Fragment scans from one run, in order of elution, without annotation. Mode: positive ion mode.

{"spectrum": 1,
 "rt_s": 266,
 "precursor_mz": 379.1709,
 "mzs": [97.096, 107.088, 126.026, 129.080, 137.091, 145.063, 162.058, 173.117, 179.103, 181.078, 193.080, 209.118, 246.137, 249.182, 262.180, 287.173, 314.215, 335.131, 335.180, 336.171, 344.156, 344.212, 359.215, 359.250, 361.221, 362.255, 377.194, 377.278],
 "intensities": [33, 55, 26, 24, 23, 39, 25, 52, 28, 22, 27, 23, 34, 27, 22, 24, 28, 31, 100, 33, 22, 23, 26, 30, 36, 25, 72, 82]}

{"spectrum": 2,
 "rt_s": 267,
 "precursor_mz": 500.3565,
 "mzs": [172.134, 189.113, 190.143, 193.122, 196.134, 210.152, 211.134, 214.144, 261.107, 277.219, 283.184, 291.194, 293.209, 294.214, 296.217, 298.236, 308.218, 314.232, 352.248, 370.257, 371.268, 480.324, 482.312, 482.342, 497.343, 498.205, 498.342, 500.355],
 "intensities": [28, 6, 6, 10, 6, 6, 22, 21, 26, 6, 6, 7, 13, 6, 7, 12, 6, 7, 7, 28, 8, 6, 9, 16, 7, 7, 15, 100]}

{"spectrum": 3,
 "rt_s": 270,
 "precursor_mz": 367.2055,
 "mzs": [139.036, 151.071, 165.088, 165.129, 182.108, 191.107, 193.117, 195.107, 211.095, 221.115, 233.073, 251.119, 273.175, 279.120, 293.126, 294.137, 319.157, 331.218, 347.225, 349.199, 350.190, 351.215, 351.248, 365.073, 365.137, 365.192, 365.274, 367.207],
 "intensities": [7, 5, 6, 4, 8, 6, 6, 6, 6, 13, 5, 12, 6, 14, 14, 7, 5, 5, 9, 6, 5, 6, 6, 6, 64, 32, 6, 100]}

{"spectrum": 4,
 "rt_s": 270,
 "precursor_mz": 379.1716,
 "mzs": [93.067, 139.113, 147.103, 152.113, 163.071, 164.048, 170.114, 172.137, 175.094, 206.114, 227.127, 265.188, 277.212, 295.221, 316.217, 323.787, 325.199, 335.188, 336.184, 343.220, 345.179, 359.229, 360.168, 363.263, 364.223, 377.203, 377.270, 379.172],
 "intensities": [8, 15, 8, 8, 10, 8, 9, 11, 11, 8, 10, 9, 8, 8, 8, 8, 9, 15, 11, 8, 8, 9, 9, 10, 9, 22, 13, 100]}

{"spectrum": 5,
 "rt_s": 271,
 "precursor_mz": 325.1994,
 "mzs": [95.083, 119.089, 123.072, 139.105, 175.097, 177.091, 185.112, 189.117, 193.122, 209.118, 211.126, 223.094, 223.135, 233.157, 239.129, 273.184, 279.198, 288.174, 289.143, 289.181, 291.185, 305.165, 307.187, 308.222, 309.202, 323.203, 323.265, 325.196],
 "intensities": [18, 24, 16, 18, 25, 19, 18, 23, 23, 16, 19, 19, 34, 23, 20, 18, 17, 16, 20, 71, 42, 32, 63, 17, 22, 20, 19, 100]}

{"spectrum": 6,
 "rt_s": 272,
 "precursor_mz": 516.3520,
 "mzs": [166.122, 172.130, 182.141, 194.123, 202.146, 205.162, 206.135, 212.130, 214.143, 230.133, 241.198, 291.195, 293.207, 294.209, 295.227, 298.231, 305.213, 326.190, 326.232, 327.234, 328.232, 396.228, 496.335, 498.330, 513.311, 514.320, 514.363, 516.350],
 "intensities": [9, 15, 8, 8, 11, 9, 11, 8, 10, 8, 9, 10, 19, 9, 14, 14, 9, 9, 61, 15, 10, 8, 9, 13, 11, 36, 40, 100]}

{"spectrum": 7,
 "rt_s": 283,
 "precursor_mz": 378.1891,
 "mzs": [101.074, 109.092, 113.044, 186.179, 189.088, 189.121, 193.086, 195.130, 213.153, 215.129, 225.091, 225.113, 237.074, 237.152, 262.109, 276.209, 277.220, 280.102, 283.114, 292.224, 306.217, 335.163, 335.202, 343.232, 362.197, 376.158, 376.203, 378.184],
 "intensities": [2, 3, 3, 5, 3, 4, 3, 2, 3, 3, 3, 4, 3, 3, 5, 2, 4, 3, 4, 2, 4, 3, 3, 3, 3, 4, 6, 100]}

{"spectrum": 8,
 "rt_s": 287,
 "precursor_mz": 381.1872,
 "mzs": [95.075, 130.041, 130.051, 148.060, 153.078, 193.074, 195.097, 209.111, 211.093, 212.095, 224.199, 229.144, 247.134, 288.184, 293.194, 317.210, 333.198, 335.219, 344.221, 361.226, 361.263, 362.244, 364.227, 365.210, 379.177, 379.213, 379.256, 381.187],
 "intensities": [3, 4, 3, 3, 3, 3, 12, 3, 12, 5, 2, 4, 3, 2, 3, 2, 4, 3, 2, 3, 3, 3, 2, 3, 6, 22, 11, 100]}

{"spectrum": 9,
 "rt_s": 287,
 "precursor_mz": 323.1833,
 "mzs": [97.098, 121.104, 125.092, 135.078, 151.115, 169.094, 179.104, 189.109, 191.106, 203.145, 209.113, 231.136, 236.127, 237.172, 249.151, 279.186, 287.158, 289.184, 291.177, 291.195, 295.184, 303.173, 304.174, 304.230, 305.173, 306.205, 307.187, 321.193],
 "intensities": [23, 26, 23, 25, 17, 19, 19, 32, 25, 19, 33, 21, 18, 15, 23, 17, 64, 63, 45, 44, 15, 19, 17, 19, 71, 100, 95, 19]}

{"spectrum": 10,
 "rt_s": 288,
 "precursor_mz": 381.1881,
 "mzs": [109.101, 130.046, 131.045, 148.060, 167.058, 192.136, 193.127, 195.091, 211.096, 211.135, 218.196, 219.148, 239.084, 265.101, 282.163, 294.201, 301.210, 319.182, 333.212, 343.226, 348.208, 363.168, 364.200, 379.137, 379.206, 379.253, 379.297, 381.184],
 "intensities": [8, 19, 8, 39, 9, 10, 8, 16, 17, 8, 10, 7, 15, 14, 11, 8, 8, 11, 12, 9, 8, 8, 11, 18, 74, 46, 16, 100]}

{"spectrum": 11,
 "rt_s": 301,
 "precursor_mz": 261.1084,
 "mzs": [95.088, 108.092, 109.094, 111.082, 121.100, 133.096, 146.064, 147.120, 149.140, 151.099, 155.103, 161.104, 161.129, 165.151, 173.122, 183.107, 187.099, 188.113, 202.128, 223.172, 226.211, 241.234, 243.096, 243.214, 247.085, 259.031, 259.180, 261.107],
 "intensities": [1, 1, 1, 1, 1, 1, 1, 2, 1, 1, 1, 1, 2, 1, 1, 1, 1, 1, 1, 2, 1, 1, 1, 2, 2, 1, 1, 100]}

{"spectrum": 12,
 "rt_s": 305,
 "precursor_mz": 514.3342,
 "mzs": [170.121, 172.128, 182.140, 189.107, 194.120, 209.113, 226.150, 267.119, 267.154, 268.155, 269.127, 277.215, 293.212, 324.181, 324.216, 326.234, 342.225, 343.228, 344.233, 362.233, 398.253, 416.261, 494.328, 496.325, 511.312, 512.326, 512.381, 514.335],
 "intensities": [7, 7, 5, 6, 5, 5, 6, 7, 21, 9, 7, 7, 8, 9, 28, 6, 100, 16, 6, 5, 6, 21, 8, 7, 5, 12, 6, 36]}

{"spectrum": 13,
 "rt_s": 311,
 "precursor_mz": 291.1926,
 "mzs": [91.056, 93.070, 94.046, 95.083, 107.050, 109.105, 111.089, 115.037, 119.089, 120.083, 147.119, 153.088, 154.097, 157.091, 161.097, 161.137, 163.114, 171.115, 175.110, 177.124, 207.029, 207.133, 255.167, 264.200, 273.188, 275.201, 289.213, 291.193],
 "intensities": [31, 6, 6, 6, 9, 6, 7, 6, 5, 9, 5, 6, 5, 9, 7, 7, 13, 10, 7, 8, 5, 16, 7, 9, 10, 24, 7, 100]}

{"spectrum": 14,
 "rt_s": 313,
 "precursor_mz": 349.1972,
 "mzs": [99.048, 102.093, 113.061, 117.059, 139.115, 149.043, 165.126, 167.111, 173.082, 173.121, 189.092, 195.023, 201.101, 213.146, 225.084, 235.076, 235.210, 238.189, 247.094, 277.145, 277.227, 319.258, 332.221, 333.213, 347.174, 347.192, 347.247, 347.296],
 "intensities": [60, 51, 64, 56, 45, 45, 73, 67, 46, 44, 89, 61, 56, 51, 49, 44, 44, 46, 56, 98, 58, 44, 52, 64, 69, 60, 97, 100]}

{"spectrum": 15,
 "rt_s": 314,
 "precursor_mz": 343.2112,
 "mzs": [97.102, 105.036, 109.097, 121.059, 137.097, 143.108, 153.090, 154.101, 163.076, 164.076, 171.103, 173.111, 181.124, 182.132, 182.152, 189.112, 196.130, 212.103, 212.128, 226.142, 289.215, 293.207, 294.220, 305.212, 323.211, 325.195, 325.230, 341.213],
 "intensities": [14, 25, 18, 16, 16, 14, 15, 11, 100, 17, 14, 32, 12, 11, 13, 28, 15, 11, 24, 16, 11, 25, 11, 12, 14, 20, 11, 15]}

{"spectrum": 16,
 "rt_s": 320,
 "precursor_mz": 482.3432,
 "mzs": [99.082, 147.113, 171.100, 172.132, 184.134, 189.111, 193.122, 195.140, 198.144, 213.149, 242.214, 275.195, 277.216, 291.195, 292.233, 293.209, 294.223, 295.220, 308.210, 311.223, 326.230, 354.231, 365.229, 464.323, 465.335, 466.307, 480.324, 482.341],
 "intensities": [8, 10, 10, 15, 19, 30, 7, 7, 10, 10, 9, 16, 28, 7, 8, 42, 10, 16, 7, 7, 8, 11, 10, 22, 11, 11, 29, 100]}

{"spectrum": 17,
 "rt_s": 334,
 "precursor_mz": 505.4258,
 "mzs": [105.034, 149.059, 150.066, 193.083, 194.087, 277.218, 279.224, 293.101, 293.240, 294.103, 335.222, 337.130, 338.136, 363.328, 487.416, 503.298, 503.341, 505.423],
 "intensities": [8, 92, 10, 25, 5, 4, 7, 26, 4, 7, 6, 15, 5, 4, 5, 11, 5, 100]}

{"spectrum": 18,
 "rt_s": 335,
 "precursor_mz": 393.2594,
 "mzs": [100.075, 109.063, 123.035, 136.104, 149.053, 167.098, 181.110, 183.119, 195.110, 207.187, 216.152, 238.190, 275.208, 277.193, 277.222, 279.229, 283.153, 293.193, 303.221, 315.182, 375.236, 375.260, 377.282, 391.214, 391.242, 391.286, 391.327, 393.259],
 "intensities": [2, 1, 1, 2, 4, 2, 2, 1, 2, 2, 1, 2, 1, 2, 4, 2, 1, 2, 2, 1, 1, 2, 1, 3, 3, 3, 3, 100]}

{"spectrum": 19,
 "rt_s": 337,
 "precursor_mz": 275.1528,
 "mzs": [93.061, 105.071, 107.085, 121.090, 123.119, 131.089, 133.100, 135.115, 161.137, 167.067, 168.078, 170.096, 173.119, 180.080, 182.081, 183.090, 195.089, 196.074, 196.099, 197.105, 198.067, 198.107, 207.126, 207.141, 246.189, 257.184, 273.223, 275.153],
 "intensities": [2, 1, 3, 1, 1, 1, 2, 2, 1, 1, 1, 1, 1, 1, 3, 1, 4, 1, 1, 17, 1, 3, 2, 2, 1, 1, 1, 100]}

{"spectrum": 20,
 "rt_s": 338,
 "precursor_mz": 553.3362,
 "mzs": [125.093, 151.112, 163.107, 177.126, 189.108, 207.139, 211.127, 212.202, 217.125, 223.132, 224.135, 226.146, 275.198, 277.218, 279.233, 291.199, 293.209, 294.210, 295.197, 295.228, 309.196, 311.220, 335.212, 366.222, 535.347, 550.330, 550.370, 551.329],
 "intensities": [14, 12, 11, 13, 21, 11, 15, 18, 10, 44, 11, 19, 15, 11, 13, 19, 100, 14, 11, 11, 12, 14, 11, 10, 10, 17, 11, 26]}

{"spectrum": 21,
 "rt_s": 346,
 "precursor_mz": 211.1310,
 "mzs": [81.035, 81.064, 91.053, 92.055, 93.067, 94.074, 95.049, 105.035, 107.050, 108.056, 123.039, 131.091, 133.103, 134.089, 142.080, 149.024, 149.056, 150.036, 150.062, 151.069, 156.089, 175.061, 175.116, 177.124, 193.091, 193.125, 194.090, 194.117],
 "intensities": [7, 9, 11, 12, 6, 5, 12, 63, 10, 8, 6, 10, 8, 13, 9, 10, 100, 9, 13, 10, 11, 9, 5, 8, 16, 17, 6, 8]}

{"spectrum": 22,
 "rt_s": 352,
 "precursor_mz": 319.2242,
 "mzs": [95.080, 96.091, 109.062, 109.099, 129.094, 135.115, 149.058, 151.150, 154.136, 164.108, 191.087, 204.103, 219.128, 223.129, 230.155, 231.122, 245.115, 251.160, 256.229, 273.204, 274.197, 279.229, 291.221, 299.221, 302.203, 317.134, 317.208, 319.220],
 "intensities": [4, 4, 4, 4, 4, 6, 7, 3, 4, 4, 4, 5, 3, 3, 5, 3, 4, 4, 4, 5, 3, 7, 3, 4, 4, 4, 12, 100]}

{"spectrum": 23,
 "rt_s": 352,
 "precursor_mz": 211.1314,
 "mzs": [91.058, 95.042, 105.035, 107.090, 125.094, 129.064, 141.061, 147.120, 149.060, 149.099, 149.133, 150.057, 170.195, 175.108, 179.109, 193.113, 194.161, 195.165],
 "intensities": [11, 13, 55, 16, 7, 18, 20, 10, 100, 13, 6, 12, 13, 10, 12, 27, 6, 7]}

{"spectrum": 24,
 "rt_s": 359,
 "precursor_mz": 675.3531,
 "mzs": [277.218, 293.200, 317.209, 333.203, 334.210, 335.220, 336.215, 337.105, 363.213, 364.218, 365.134, 366.142],
 "intensities": [6, 5, 9, 30, 10, 20, 6, 33, 40, 8, 100, 12]}

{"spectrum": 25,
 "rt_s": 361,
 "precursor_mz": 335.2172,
 "mzs": [135.118, 163.110, 175.109, 175.138, 177.092, 177.126, 193.127, 195.102, 218.144, 247.071, 247.130, 248.098, 248.135, 261.147, 261.224, 275.171, 276.242, 277.179, 277.221, 294.166, 294.241, 317.203, 317.245, 318.212, 319.188, 319.224, 333.207, 335.218],
 "intensities": [5, 6, 6, 3, 5, 11, 4, 3, 4, 6, 53, 4, 6, 4, 5, 3, 8, 4, 16, 3, 38, 17, 7, 8, 4, 4, 8, 100]}

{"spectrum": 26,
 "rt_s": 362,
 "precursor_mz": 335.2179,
 "mzs": [115.061, 121.099, 123.079, 147.129, 149.063, 150.068, 163.075, 163.112, 164.097, 195.097, 205.079, 247.128, 248.126, 261.210, 274.216, 276.217, 277.212, 278.224, 292.219, 294.173, 294.199, 294.240, 295.241, 317.195, 318.181, 319.246, 333.196, 335.215],
 "intensities": [8, 8, 6, 7, 13, 8, 9, 12, 7, 7, 7, 22, 10, 7, 7, 15, 15, 8, 8, 9, 7, 39, 7, 8, 8, 7, 17, 100]}

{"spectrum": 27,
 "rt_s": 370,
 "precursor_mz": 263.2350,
 "mzs": [95.083, 97.091, 99.070, 105.038, 105.078, 107.088, 109.104, 133.105, 135.044, 135.115, 137.128, 161.129, 165.087, 165.162, 166.156, 175.147, 176.145, 179.172, 189.163, 191.176, 204.140, 226.148, 243.205, 245.147, 245.174, 245.221, 246.221, 263.234],
 "intensities": [5, 4, 4, 8, 4, 6, 14, 10, 4, 6, 6, 8, 7, 7, 4, 9, 5, 5, 9, 5, 4, 4, 4, 8, 4, 19, 13, 100]}

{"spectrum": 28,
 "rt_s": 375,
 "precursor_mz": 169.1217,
 "mzs": [81.057, 81.073, 91.055, 93.048, 93.064, 95.092, 105.069, 109.098, 123.075, 123.098, 123.120, 124.123, 126.099, 133.099, 134.103, 151.110, 169.120],
 "intensities": [50, 83, 32, 19, 11, 24, 55, 22, 19, 23, 98, 31, 30, 44, 48, 66, 100]}

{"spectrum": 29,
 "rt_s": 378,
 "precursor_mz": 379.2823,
 "mzs": [103.058, 120.090, 121.109, 164.080, 177.119, 183.096, 190.128, 193.126, 205.099, 208.170, 215.093, 227.188, 227.212, 261.115, 262.101, 275.187, 277.239, 278.224, 279.233, 289.163, 317.244, 334.213, 338.257, 360.281, 363.298, 377.253, 377.282, 379.278],
 "intensities": [2, 3, 2, 2, 3, 2, 2, 3, 2, 3, 2, 2, 3, 8, 3, 2, 2, 3, 3, 2, 2, 2, 4, 3, 4, 5, 3, 100]}

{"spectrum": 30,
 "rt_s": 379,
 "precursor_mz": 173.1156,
 "mzs": [91.057, 99.076, 109.077, 109.110, 110.069, 119.075, 155.108, 173.115],
 "intensities": [17, 15, 17, 21, 17, 23, 20, 100]}

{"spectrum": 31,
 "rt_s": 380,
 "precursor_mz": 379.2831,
 "mzs": [118.086, 121.044, 149.093, 171.076, 177.175, 179.140, 183.120, 195.118, 211.097, 235.168, 243.150, 259.185, 259.208, 261.056, 261.114, 297.235, 303.254, 306.247, 307.152, 332.246, 345.281, 350.307, 362.264, 363.318, 377.141, 377.202, 377.262, 377.323],
 "intensities": [71, 28, 29, 30, 27, 35, 27, 46, 32, 35, 27, 31, 38, 30, 100, 41, 28, 40, 34, 29, 33, 31, 28, 29, 29, 39, 47, 28]}

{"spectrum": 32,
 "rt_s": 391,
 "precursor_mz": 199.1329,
 "mzs": [87.040, 91.036, 91.052, 93.067, 95.032, 95.088, 97.066, 109.101, 115.115, 123.064, 125.100, 135.117, 163.148, 164.150, 173.117, 180.110, 181.107, 181.155, 182.158, 183.139, 199.132],
 "intensities": [15, 5, 7, 4, 7, 29, 4, 7, 5, 5, 5, 8, 14, 8, 6, 6, 5, 17, 4, 5, 100]}

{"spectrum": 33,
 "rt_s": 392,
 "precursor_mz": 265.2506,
 "mzs": [91.054, 93.069, 95.068, 95.081, 97.104, 99.080, 109.099, 115.115, 121.101, 125.065, 135.115, 141.122, 151.145, 165.129, 178.151, 179.181, 181.130, 191.167, 192.176, 217.193, 246.226, 247.237, 248.207, 249.124, 249.194, 263.108, 263.241, 265.249],
 "intensities": [5, 7, 7, 7, 13, 7, 5, 5, 11, 9, 6, 5, 11, 7, 5, 6, 5, 6, 6, 7, 13, 34, 13, 6, 11, 5, 5, 100]}

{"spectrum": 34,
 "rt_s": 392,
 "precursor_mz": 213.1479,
 "mzs": [93.068, 97.064, 107.070, 107.078, 109.086, 109.101, 111.060, 135.111, 148.128, 150.063, 155.107, 156.103, 173.119, 193.116, 194.126, 195.089, 195.111, 196.108],
 "intensities": [27, 37, 22, 23, 27, 100, 13, 26, 25, 51, 48, 28, 40, 20, 29, 31, 18, 30]}

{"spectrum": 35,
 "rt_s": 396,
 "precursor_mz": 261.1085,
 "mzs": [91.057, 107.087, 111.081, 113.094, 120.976, 123.113, 129.984, 133.099, 163.095, 163.116, 164.116, 173.121, 187.107, 191.146, 233.221, 235.091, 242.225, 244.228, 261.110],
 "intensities": [3, 7, 3, 2, 1, 3, 3, 4, 2, 3, 3, 3, 5, 2, 3, 2, 4, 3, 100]}

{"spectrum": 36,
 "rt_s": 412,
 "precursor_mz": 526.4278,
 "mzs": [133.068, 133.085, 154.175, 177.098, 178.095, 198.185, 211.122, 221.138, 227.129, 228.160, 246.138, 275.056, 278.248, 279.216, 292.205, 309.203, 315.289, 321.284, 327.177, 327.210, 507.372, 508.410, 509.299, 509.402, 510.385, 523.337, 524.369, 526.422],
 "intensities": [7, 22, 6, 9, 6, 6, 6, 13, 6, 6, 7, 7, 6, 7, 6, 6, 6, 8, 6, 18, 11, 6, 11, 91, 20, 6, 14, 100]}

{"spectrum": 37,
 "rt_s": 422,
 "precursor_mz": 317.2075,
 "mzs": [91.047, 104.941, 105.038, 105.064, 149.059, 150.065, 151.060, 174.132, 257.792, 261.172, 276.041, 283.942, 297.162, 299.187, 300.117, 315.225, 317.205],
 "intensities": [6, 1, 6, 4, 35, 10, 4, 3, 4, 3, 4, 1, 3, 2, 3, 5, 100]}

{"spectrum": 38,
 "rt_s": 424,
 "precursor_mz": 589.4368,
 "mzs": [151.114, 161.134, 163.110, 179.142, 189.116, 199.148, 256.253, 265.217, 275.195, 277.216, 278.169, 278.224, 279.207, 279.236, 281.202, 289.180, 291.197, 293.207, 295.181, 295.223, 296.230, 471.345, 571.464, 572.436, 586.464, 587.394, 587.487, 589.428],
 "intensities": [4, 7, 5, 4, 4, 5, 5, 5, 5, 54, 5, 8, 4, 11, 4, 5, 5, 10, 5, 26, 14, 4, 5, 6, 7, 6, 4, 100]}

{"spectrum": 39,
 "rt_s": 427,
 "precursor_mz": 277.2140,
 "mzs": [93.071, 99.074, 105.065, 119.086, 123.113, 135.109, 137.139, 147.114, 151.108, 161.131, 164.111, 165.131, 171.133, 173.132, 175.111, 177.165, 179.143, 185.137, 193.131, 205.147, 209.145, 217.193, 221.163, 237.160, 243.211, 259.194, 261.214, 277.212],
 "intensities": [5, 5, 5, 5, 4, 7, 5, 4, 4, 4, 4, 9, 3, 3, 3, 3, 9, 3, 4, 7, 5, 3, 3, 4, 5, 5, 8, 100]}

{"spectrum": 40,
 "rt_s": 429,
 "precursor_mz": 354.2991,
 "mzs": [90.051, 91.048, 93.073, 100.078, 101.100, 109.098, 121.102, 135.122, 141.107, 164.115, 201.140, 210.085, 221.057, 223.227, 224.111, 227.161, 248.255, 250.138, 254.103, 265.249, 277.232, 278.220, 279.228, 320.226, 336.247, 337.297, 352.282, 354.295],
 "intensities": [47, 18, 23, 25, 19, 40, 35, 28, 19, 20, 21, 26, 20, 21, 19, 21, 19, 22, 24, 22, 36, 22, 56, 19, 33, 23, 38, 100]}

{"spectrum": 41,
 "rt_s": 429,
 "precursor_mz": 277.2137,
 "mzs": [81.048, 81.072, 93.061, 95.052, 97.096, 105.034, 105.073, 107.086, 109.097, 117.064, 123.120, 135.086, 135.108, 136.098, 137.127, 141.122, 161.135, 163.106, 169.039, 179.146, 194.194, 205.164, 209.151, 223.166, 241.196, 259.202, 261.217, 277.210],
 "intensities": [7, 11, 7, 5, 5, 6, 6, 8, 5, 5, 10, 9, 7, 5, 6, 9, 7, 5, 5, 5, 5, 6, 8, 5, 5, 5, 7, 100]}

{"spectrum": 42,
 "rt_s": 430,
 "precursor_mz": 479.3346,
 "mzs": [123.074, 137.057, 139.111, 167.062, 171.112, 183.098, 189.113, 193.120, 201.153, 205.105, 221.114, 235.107, 235.132, 235.178, 277.222, 279.230, 291.183, 292.185, 311.180, 319.226, 320.225, 321.247, 325.201, 335.215, 350.205, 477.315, 477.390, 479.328],
 "intensities": [28, 16, 14, 32, 15, 35, 41, 14, 44, 17, 58, 22, 33, 14, 26, 19, 25, 14, 17, 39, 15, 26, 24, 48, 17, 48, 18, 100]}

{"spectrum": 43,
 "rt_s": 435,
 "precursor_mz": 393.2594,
 "mzs": [89.064, 96.077, 97.063, 100.104, 111.118, 125.049, 133.089, 181.090, 189.162, 193.138, 195.124, 211.188, 221.114, 231.978, 232.126, 246.142, 277.209, 292.230, 294.228, 295.217, 313.240, 341.201, 356.311, 372.291, 390.245, 391.271, 391.330, 393.265],
 "intensities": [5, 4, 5, 4, 4, 4, 5, 6, 5, 4, 7, 5, 4, 4, 4, 4, 6, 4, 6, 4, 5, 4, 4, 5, 4, 9, 5, 100]}

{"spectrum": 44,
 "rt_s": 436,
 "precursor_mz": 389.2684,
 "mzs": [88.049, 95.085, 100.053, 111.069, 125.068, 125.102, 169.121, 171.108, 189.120, 199.133, 211.127, 229.145, 230.147, 231.153, 243.127, 250.143, 274.195, 275.203, 291.201, 323.195, 324.302, 369.156, 369.225, 370.225, 371.242, 371.280, 372.281, 389.268],
 "intensities": [6, 6, 7, 6, 8, 13, 6, 5, 5, 36, 7, 41, 12, 5, 4, 5, 5, 7, 6, 5, 8, 10, 19, 7, 5, 4, 5, 100]}

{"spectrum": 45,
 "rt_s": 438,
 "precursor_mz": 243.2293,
 "mzs": [91.042, 95.089, 103.075, 123.115, 135.120, 153.125, 156.038, 200.197, 225.143, 243.226],
 "intensities": [10, 7, 14, 15, 10, 12, 14, 9, 7, 100]}

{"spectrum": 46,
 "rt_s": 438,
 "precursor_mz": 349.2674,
 "mzs": [85.065, 95.088, 107.045, 123.081, 125.100, 147.073, 149.124, 161.060, 165.131, 170.112, 183.106, 187.112, 211.132, 245.207, 251.172, 252.208, 257.160, 275.206, 277.159, 293.213, 301.135, 329.185, 333.278, 347.178, 347.236, 347.297, 347.366, 349.271],
 "intensities": [11, 12, 9, 16, 11, 8, 9, 8, 9, 8, 11, 14, 9, 7, 8, 9, 7, 17, 8, 11, 8, 8, 8, 8, 9, 7, 7, 100]}

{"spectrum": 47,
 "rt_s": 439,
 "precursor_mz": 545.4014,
 "mzs": [95.078, 99.085, 147.029, 163.106, 186.053, 221.097, 227.168, 229.131, 230.150, 233.152, 237.149, 247.203, 250.187, 277.198, 294.155, 303.203, 321.281, 335.259, 337.228, 337.285, 446.293, 465.324, 525.365, 529.373, 530.372, 543.348, 543.413, 545.398],
 "intensities": [5, 4, 4, 6, 5, 4, 6, 11, 8, 5, 5, 4, 4, 5, 6, 5, 4, 4, 4, 4, 4, 4, 4, 5, 6, 7, 6, 100]}

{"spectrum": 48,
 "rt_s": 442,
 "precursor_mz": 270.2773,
 "mzs": [97.106, 102.095, 116.096, 120.061, 217.167, 229.216, 251.153, 251.202, 252.146, 270.279],
 "intensities": [12, 3, 5, 9, 6, 6, 8, 17, 6, 100]}

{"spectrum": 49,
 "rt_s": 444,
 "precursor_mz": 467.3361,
 "mzs": [81.067, 109.102, 135.118, 154.118, 177.119, 183.143, 185.112, 188.122, 189.089, 189.107, 189.127, 197.151, 213.148, 216.154, 250.225, 253.171, 277.175, 277.220, 293.208, 295.223, 296.213, 296.231, 297.249, 303.220, 311.239, 465.309, 465.341, 465.386],
 "intensities": [35, 60, 36, 70, 33, 36, 32, 71, 32, 43, 34, 43, 62, 41, 44, 50, 34, 68, 64, 100, 50, 35, 51, 35, 35, 66, 49, 44]}

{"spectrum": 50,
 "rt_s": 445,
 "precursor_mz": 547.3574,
 "mzs": [97.105, 117.066, 123.036, 163.073, 207.141, 221.179, 227.156, 233.077, 239.095, 246.222, 247.114, 263.238, 268.160, 277.178, 295.163, 306.158, 337.105, 378.267, 397.345, 413.348, 450.357, 459.318, 487.393, 530.361, 545.259, 545.362, 545.392, 547.357],
 "intensities": [7, 9, 13, 7, 10, 8, 9, 11, 10, 7, 11, 8, 8, 7, 7, 8, 8, 7, 8, 10, 8, 8, 8, 8, 10, 10, 17, 100]}

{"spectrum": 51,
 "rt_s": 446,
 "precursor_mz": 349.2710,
 "mzs": [91.056, 109.105, 121.065, 125.112, 134.098, 149.089, 153.090, 156.114, 157.117, 163.072, 165.160, 172.133, 173.108, 179.129, 193.155, 202.164, 247.211, 275.126, 275.198, 276.207, 291.115, 329.244, 331.216, 332.228, 334.154, 347.262, 347.339, 349.273],
 "intensities": [10, 12, 13, 10, 12, 21, 12, 10, 12, 15, 12, 12, 10, 10, 19, 11, 11, 14, 38, 9, 13, 14, 13, 13, 10, 18, 12, 100]}

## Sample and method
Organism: Homo sapiens
Acquired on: maXis
Study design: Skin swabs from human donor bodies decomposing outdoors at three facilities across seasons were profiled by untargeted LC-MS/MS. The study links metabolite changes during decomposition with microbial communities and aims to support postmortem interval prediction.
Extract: 80% methanol
Clinical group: deceased
Method: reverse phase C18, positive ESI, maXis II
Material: skin swab
Treatment: decomposition of donor body outdoors
Dataset: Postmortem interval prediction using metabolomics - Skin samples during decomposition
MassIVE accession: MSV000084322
